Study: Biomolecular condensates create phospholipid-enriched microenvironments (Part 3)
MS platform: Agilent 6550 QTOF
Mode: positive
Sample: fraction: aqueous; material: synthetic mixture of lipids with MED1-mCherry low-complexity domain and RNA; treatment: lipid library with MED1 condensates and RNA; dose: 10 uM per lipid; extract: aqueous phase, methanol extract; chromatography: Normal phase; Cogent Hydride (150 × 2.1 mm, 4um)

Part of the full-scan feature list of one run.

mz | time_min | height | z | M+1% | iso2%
321.315 | 1.22 | 4.3e4 | 1 | 30 | -
60.043 | 1.22 | 4.0e4 | - | - | -
260.164 | 1.22 | 3.9e4 | - | - | -
165.055 | 1.22 | 3.9e4 | - | - | -
254.175 | 1.22 | 3.8e4 | - | - | -
335.331 | 1.22 | 3.7e4 | - | - | -
250.987 | 1.24 | 5.2e4 | - | - | -
209.117 | 1.24 | 4.1e4 | - | - | -
654.452 | 1.25 | 7.6e4 | 1 | 51 | -
853.378 | 1.27 | 5.4e4 | 1 | 60 | 20
869.376 | 1.28 | 2.7e6 | 1 | 55 | 17
927.427 | 1.28 | 1.8e5 | 1 | 62 | 19
801.553 | 1.28 | 7.4e4 | 1 | 55 | 18
943.422 | 1.28 | 6.0e4 | 1 | 62 | 22
901.346 | 1.28 | 4.9e4 | - | - | -
885.371 | 1.32 | 2.2e6 | 1 | 56 | 17
902.397 | 1.32 | 6.2e5 | 1 | 58 | 16
1344.573 | 1.32 | 6.6e4 | 2 | 159 | -
663.456 | 1.33 | 8.6e5 | 1 | 44 | 10
680.481 | 1.33 | 5.8e4 | 1 | 49 | 13
721.508 | 1.33 | 3.7e4 | - | - | -
654.333 | 1.35 | 7.1e4 | 1 | 37 | -
391.285 | 1.37 | 4.0e5 | - | - | -
1177.459 | 1.37 | 2.0e5 | 1 | 66 | 24
149.023 | 1.37 | 7.3e4 | - | - | -
502.318 | 1.40 | 1.8e6 | 1 | 30 | -
485.292 | 1.40 | 1.3e6 | 1 | 31 | -
392.256 | 1.40 | 3.1e5 | - | - | -
638.977 | 1.40 | 2.0e5 | 1 | 19 | 77
543.344 | 1.40 | 1.5e5 | 1 | 33 | -
636.979 | 1.40 | 1.1e5 | - | - | -
337.202 | 1.40 | 7.8e4 | - | - | -
642.971 | 1.40 | 6.9e4 | - | - | -
452.323 | 1.42 | 1.5e5 | 1 | 25 | -
366.373 | 1.42 | 6.0e4 | - | - | -
767.508 | 1.42 | 3.7e4 | - | - | -
393.288 | 1.45 | 1.9e7 | 1 | 27 | 3
376.261 | 1.45 | 6.5e6 | 1 | 22 | 3
338.343 | 1.45 | 5.2e6 | 1 | 23 | 3
751.514 | 1.45 | 2.0e6 | 1 | 46 | 11
768.540 | 1.45 | 5.7e5 | 1 | 48 | 12
244.191 | 1.45 | 2.3e5 | - | - | -
773.495 | 1.45 | 1.0e5 | 1 | 51 | -
675.678 | 1.47 | 6.4e5 | 1 | 47 | 12
226.181 | 1.47 | 5.6e5 | 1 | 16 | -
209.156 | 1.47 | 6.7e4 | - | - | -
198.186 | 1.47 | 6.5e4 | - | - | -
421.319 | 1.47 | 5.4e4 | - | - | -
399.251 | 1.48 | 3.9e5 | 1 | 19 | -
398.242 | 1.48 | 1.6e5 | - | - | -
242.212 | 1.48 | 4.2e4 | - | - | -
352.321 | 1.50 | 4.6e5 | 1 | 23 | -
354.337 | 1.50 | 1.6e5 | 1 | 24 | -
310.311 | 1.50 | 8.3e4 | - | - | -
336.327 | 1.52 | 9.1e5 | 1 | 24 | -
409.283 | 1.53 | 4.7e4 | - | - | -
370.332 | 1.55 | 1.1e5 | 1 | 25 | -
368.316 | 1.55 | 8.4e4 | 1 | 27 | -
308.295 | 1.55 | 5.8e4 | - | - | -
422.384 | 1.55 | 3.9e4 | - | - | -
294.207 | 1.57 | 8.0e5 | 1 | 19 | -
394.353 | 1.57 | 5.6e5 | 1 | 21 | 4
266.212 | 1.57 | 2.2e5 | - | - | -
448.364 | 1.57 | 2.1e5 | 1 | 28 | -
377.326 | 1.57 | 1.5e5 | 1 | 20 | -
277.180 | 1.57 | 1.0e5 | 1 | 19 | -
312.216 | 1.57 | 1.0e5 | - | - | -
354.228 | 1.57 | 9.4e4 | - | - | -
508.457 | 1.57 | 7.6e4 | 1 | 33 | -
249.185 | 1.57 | 5.2e4 | - | - | -
372.347 | 1.58 | 6.3e4 | 1 | 26 | -
380.339 | 1.58 | 6.0e4 | 1 | 31 | -
458.349 | 1.58 | 4.4e4 | - | - | -
480.426 | 1.58 | 4.1e4 | - | - | -
256.227 | 1.58 | 3.9e4 | - | - | -
492.390 | 1.60 | 1.9e5 | 1 | 27 | -
466.410 | 1.60 | 1.4e5 | 1 | 29 | -
438.380 | 1.62 | 1.3e6 | 1 | 25 | 4
228.196 | 1.62 | 9.2e5 | 1 | 14 | 1
420.332 | 1.62 | 1.3e5 | - | - | -
452.395 | 1.62 | 8.5e4 | 1 | 31 | -
211.169 | 1.62 | 4.5e4 | - | - | -
424.363 | 1.63 | 1.9e5 | 1 | 28 | -
552.484 | 1.63 | 1.8e5 | 1 | 35 | -
279.093 | 1.63 | 1.6e5 | 1 | 22 | -
536.416 | 1.63 | 1.4e5 | 1 | 32 | -
294.178 | 1.63 | 1.2e5 | - | - | -
214.180 | 1.63 | 9.5e4 | - | - | -
471.379 | 1.63 | 9.4e4 | 1 | 32 | -
386.326 | 1.63 | 6.0e4 | - | - | -
510.436 | 1.65 | 2.2e5 | 1 | 29 | -
502.372 | 1.65 | 1.0e5 | 1 | 29 | -
524.452 | 1.65 | 1.0e5 | 1 | 30 | -
343.188 | 1.65 | 7.4e4 | - | - | -
334.310 | 1.65 | 6.2e4 | - | - | -
608.473 | 1.65 | 5.4e4 | - | - | -
773.587 | 1.65 | 4.6e4 | 1 | 58 | -
366.301 | 1.65 | 3.7e4 | - | - | -
482.405 | 1.67 | 1.9e6 | 1 | 26 | 5
496.420 | 1.67 | 1.3e5 | 1 | 29 | -
518.360 | 1.67 | 1.0e5 | - | - | -
200.164 | 1.67 | 6.1e4 | - | - | -
464.358 | 1.67 | 6.0e4 | - | - | -
444.379 | 1.67 | 6.0e4 | - | - | -
306.227 | 1.67 | 5.2e4 | - | - | -
580.441 | 1.67 | 4.8e4 | - | - | -
362.058 | 1.68 | 2.7e6 | 1 | 14 | 18
208.046 | 1.68 | 1.8e6 | 1 | 8 | 8
179.019 | 1.68 | 4.9e5 | 1 | 8 | -
723.109 | 1.68 | 4.7e5 | 1 | 29 | 38
514.055 | 1.68 | 4.6e5 | 1 | 21 | -
596.509 | 1.68 | 3.5e5 | 1 | 36 | -
181.025 | 1.68 | 3.1e5 | - | - | -
516.064 | 1.68 | 2.4e5 | 1 | 19 | 23
468.389 | 1.68 | 2.4e5 | 1 | 26 | -
198.052 | 1.68 | 1.3e5 | - | - | -
288.253 | 1.68 | 1.2e5 | - | - | -
149.009 | 1.68 | 7.0e4 | - | - | -
360.042 | 1.68 | 6.6e4 | - | - | -
437.373 | 1.68 | 5.2e4 | - | - | -
85.010 | 1.68 | 4.9e4 | - | - | -
239.079 | 1.68 | 4.8e4 | - | - | -
384.039 | 1.68 | 4.4e4 | - | - | -
258.206 | 1.68 | 3.9e4 | - | - | -
366.051 | 1.68 | 3.6e4 | - | - | -
526.432 | 1.70 | 2.5e6 | 1 | 27 | 5
569.098 | 1.70 | 2.1e6 | 1 | 23 | 27
640.536 | 1.70 | 5.1e5 | - | - | -
434.312 | 1.70 | 2.6e5 | 1 | 24 | -
512.415 | 1.70 | 2.5e5 | - | - | -
554.462 | 1.70 | 2.4e5 | 1 | 32 | -
612.504 | 1.70 | 2.0e5 | - | - | -
540.445 | 1.70 | 1.6e5 | - | - | -
584.473 | 1.70 | 1.1e5 | - | - | -
573.091 | 1.70 | 6.9e4 | - | - | -
454.373 | 1.70 | 4.1e4 | - | - | -
570.458 | 1.72 | 1.7e6 | 1 | 31 | -
343.259 | 1.72 | 6.2e5 | 1 | 22 | -
728.589 | 1.72 | 5.1e5 | 1 | 42 | -
684.563 | 1.72 | 5.0e5 | 1 | 39 | -
656.531 | 1.72 | 1.9e5 | - | - | -
930.149 | 1.72 | 1.9e5 | 1 | 38 | 53
216.195 | 1.72 | 1.5e5 | - | - | -
642.519 | 1.72 | 1.3e5 | - | - | -
154.086 | 1.72 | 7.9e4 | - | - | -
628.499 | 1.72 | 7.3e4 | - | - | -
776.135 | 1.72 | 4.0e4 | - | - | -
415.084 | 1.72 | 3.8e4 | - | - | -
614.485 | 1.73 | 9.9e5 | 1 | 33 | 8
700.557 | 1.73 | 1.6e5 | 1 | 39 | -
721.094 | 1.73 | 1.4e5 | 1 | 30 | -
257.222 | 1.73 | 7.8e4 | - | - | -
329.244 | 1.73 | 5.0e4 | - | - | -
220.169 | 1.73 | 3.9e4 | - | - | -
772.615 | 1.75 | 3.3e5 | 1 | 49 | 14
331.054 | 1.75 | 2.5e5 | 1 | 12 | 9
600.469 | 1.75 | 8.4e4 | 1 | 34 | -
686.543 | 1.75 | 5.7e4 | - | - | -
678.478 | 1.75 | 4.0e4 | - | - | -
281.247 | 1.76 | 4.7e4 | - | - | -
672.524 | 1.76 | 3.7e4 | - | - | -
658.510 | 1.78 | 7.1e5 | 1 | 36 | 8
744.583 | 1.78 | 1.7e5 | 1 | 43 | -
315.081 | 1.80 | 7.1e6 | 1 | 10 | -
59.060 | 1.80 | 9.3e4 | - | - | -
644.494 | 1.80 | 8.0e4 | - | - | -
730.569 | 1.80 | 5.1e4 | - | - | -
722.506 | 1.80 | 4.4e4 | - | - | -
816.641 | 1.81 | 4.1e5 | 1 | 47 | 12
702.536 | 1.85 | 3.7e5 | 1 | 38 | 9
788.609 | 1.85 | 1.2e5 | 1 | 44 | -
216.114 | 1.86 | 5.4e4 | - | - | -
860.667 | 1.90 | 1.8e5 | 1 | 49 | 15
221.117 | 1.91 | 1.2e5 | 1 | 17 | -
60.044 | 1.93 | 5.0e4 | - | - | -
149.022 | 1.93 | 4.4e4 | - | - | -
353.233 | 1.96 | 3.7e4 | - | - | -
293.174 | 1.98 | 1.3e6 | 1 | 16 | -
237.112 | 1.98 | 2.9e5 | 1 | 15 | -
746.563 | 1.98 | 1.6e5 | 1 | 42 | 12
325.201 | 1.98 | 7.8e4 | - | - | -
277.181 | 1.98 | 7.2e4 | - | - | -
251.237 | 1.98 | 4.8e4 | - | - | -
321.315 | 1.98 | 4.6e4 | - | - | -
297.242 | 1.98 | 4.0e4 | - | - | -
372.238 | 1.98 | 3.8e4 | - | - | -
227.198 | 1.98 | 3.7e4 | - | - | -
238.144 | 2.00 | 9.8e4 | 1 | 21 | -
299.258 | 2.00 | 3.8e4 | - | - | -
209.117 | 2.01 | 4.3e4 | - | - | -
371.315 | 2.01 | 3.7e4 | - | - | -
310.202 | 2.03 | 8.5e5 | - | - | -
311.200 | 2.03 | 1.9e5 | - | - | -
219.138 | 2.03 | 9.4e4 | 1 | 21 | -
245.193 | 2.03 | 4.9e4 | - | - | -
269.211 | 2.03 | 3.8e4 | - | - | -
292.190 | 2.05 | 1.0e5 | - | - | -
381.986 | 2.05 | 7.8e4 | - | - | -
832.635 | 2.05 | 5.3e4 | - | - | -
165.054 | 2.05 | 4.5e4 | - | - | -
